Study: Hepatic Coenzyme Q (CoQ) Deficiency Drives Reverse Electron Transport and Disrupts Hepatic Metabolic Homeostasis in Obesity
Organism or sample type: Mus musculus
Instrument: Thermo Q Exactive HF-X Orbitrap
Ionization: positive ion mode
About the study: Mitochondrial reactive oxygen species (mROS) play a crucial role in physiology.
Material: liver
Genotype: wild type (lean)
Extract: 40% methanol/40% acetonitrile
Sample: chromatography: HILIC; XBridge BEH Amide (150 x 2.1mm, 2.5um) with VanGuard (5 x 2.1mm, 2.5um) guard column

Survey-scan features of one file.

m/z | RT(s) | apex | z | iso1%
115.087 | 393 | 1.6e4 | - | -
268.893 | 394 | 6.8e4 | - | -
140.068 | 394 | 6.7e4 | - | -
82.066 | 394 | 4.0e4 | - | -
214.954 | 394 | 3.6e4 | - | -
162.050 | 394 | 3.3e4 | - | -
156.113 | 394 | 3.1e4 | - | -
286.918 | 394 | 3.0e4 | - | -
221.035 | 394 | 2.3e4 | - | -
218.896 | 394 | 2.2e4 | - | -
182.026 | 394 | 1.9e4 | - | -
80.989 | 394 | 1.5e4 | - | -
129.066 | 396 | 1.4e5 | - | -
116.986 | 396 | 6.3e4 | - | -
96.958 | 396 | 6.0e4 | - | -
180.008 | 396 | 2.6e4 | - | -
119.085 | 396 | 2.3e4 | - | -
284.207 | 396 | 2.1e4 | - | -
444.932 | 396 | 1.9e4 | - | -
171.960 | 396 | 1.9e4 | - | -
440.829 | 396 | 1.5e4 | - | -
138.968 | 397 | 1.8e5 | - | -
202.922 | 397 | 1.3e5 | - | -
117.066 | 397 | 2.7e4 | - | -
152.949 | 397 | 2.4e4 | - | -
178.961 | 397 | 1.9e4 | - | -
187.945 | 397 | 1.8e4 | - | -
168.150 | 397 | 1.5e4 | - | -
145.015 | 398 | 3.4e4 | - | -
162.006 | 398 | 2.7e4 | - | -
131.082 | 398 | 2.5e4 | - | -
140.033 | 398 | 2.0e4 | - | -
308.886 | 398 | 1.9e4 | - | -
279.942 | 398 | 1.7e4 | - | -
367.143 | 398 | 1.6e4 | - | -
196.145 | 398 | 1.5e4 | - | -
229.034 | 400 | 1.5e4 | - | -
176.103 | 401 | 8.9e4 | - | -
168.063 | 401 | 1.5e4 | - | -
160.108 | 402 | 6.8e4 | - | -
